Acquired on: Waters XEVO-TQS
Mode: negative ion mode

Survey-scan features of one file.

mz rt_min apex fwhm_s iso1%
165.042 3.22 1.3e7 11 -
164.914 3.22 1.2e7 13 -
164.978 3.22 1.2e7 13 -
164.786 3.22 1.1e7 11 -
164.658 3.22 1.0e7 11 -
164.722 3.22 9.7e6 11 -
165.298 3.22 8.8e6 11 -
164.593 3.22 7.5e6 13 -
165.362 3.22 6.1e6 8 -
121.122 3.22 5.3e6 11 -
121.250 3.22 4.7e6 11 -
115.104 3.58 5.3e6 24 -
96.985 3.84 3.3e7 13 -
96.857 3.84 3.1e7 11 -
97.177 3.84 3.0e7 11 -
96.921 3.84 3.0e7 11 -
96.793 3.84 2.9e7 11 -
97.049 3.84 2.8e7 11 -
97.113 3.84 2.6e7 11 -
96.665 3.84 2.6e7 11 -
96.729 3.84 2.5e7 11 -
96.601 3.84 2.1e7 11 -
174.965 3.84 1.0e7 11 -
175.157 3.84 9.7e6 13 -
175.093 3.84 9.2e6 16 -
174.709 3.84 8.4e6 11 -
174.901 3.84 8.4e6 13 -
175.029 3.84 8.3e6 13 -
174.581 3.84 7.7e6 16 -
174.645 3.84 7.6e6 11 -
174.837 3.84 7.4e6 11 -
174.517 3.84 6.9e6 21 -
174.773 3.84 6.4e6 13 -
195.004 3.84 4.9e6 24 -
175.221 3.84 4.7e6 13 -
95.128 3.93 5.1e6 45 -
172.916 4.19 5.9e6 53 -
173.044 4.41 4.6e6 61 -
95.064 4.45 5.3e6 24 -
172.788 4.72 5.6e6 50 -
172.852 4.72 5.5e6 55 -
173.108 4.72 5.1e6 55 -
172.980 4.81 6.2e6 50 -
172.660 4.85 4.9e6 84 -
216.450 5.64 1.5e7 24 -
174.965 5.64 6.8e6 24 -
216.963 5.68 5.5e7 29 -
217.027 5.68 5.2e7 29 -
216.899 5.68 5.0e7 37 -
217.091 5.68 4.9e7 32 -
217.219 5.68 4.6e7 26 -
217.155 5.68 4.5e7 34 -
216.771 5.68 4.4e7 37 -
217.283 5.68 4.0e7 26 -
216.642 5.68 4.0e7 26 -
216.707 5.68 3.9e7 32 -
216.578 5.68 3.0e7 34 -
217.347 5.68 2.5e7 32 -
216.514 5.68 2.2e7 32 -
374.829 5.68 7.2e6 29 -
375.021 5.68 6.7e6 18 -
175.093 5.68 6.4e6 32 -
174.773 5.68 6.1e6 18 -
374.701 5.68 6.1e6 24 -
216.386 5.68 6.0e6 32 -
374.765 5.68 5.9e6 18 -
374.893 5.68 5.9e6 32 -
175.157 5.68 5.6e6 24 -
174.645 5.68 5.1e6 34 -
174.581 5.68 4.9e6 34 -
375.213 5.68 4.8e6 32 -
217.859 5.68 4.7e6 24 -
175.221 5.68 4.7e6 18 -
374.637 5.73 5.5e6 18 -
175.029 5.73 5.4e6 26 -
174.901 5.73 5.1e6 37 -
375.085 5.73 4.6e6 26 -
216.835 5.77 4.8e7 32 -
174.837 5.77 5.3e6 24 -
217.923 5.77 4.8e6 26 -
217.411 5.82 1.1e7 32 -
217.475 5.82 5.8e6 21 -
174.709 5.82 4.9e6 42 -
194.876 6.25 5.8e6 18 -
172.788 6.91 4.6e6 63 -
172.788 9.46 5.1e6 11 -
172.916 9.72 4.6e6 16 -
173.044 12.27 4.6e6 16 -
325.217 14.86 1.6e7 8 -
325.089 14.86 1.2e7 13 -
324.897 14.86 1.2e7 8 -
311.198 14.86 7.3e6 16 -
311.262 14.86 6.1e6 8 -
310.877 14.86 5.8e6 21 -
310.685 14.86 5.5e6 13 -
311.326 14.86 5.0e6 16 -
338.917 14.91 1.7e7 11 -
339.173 14.91 1.6e7 13 -
339.365 14.91 1.5e7 11 -
338.725 14.91 1.4e7 13 -
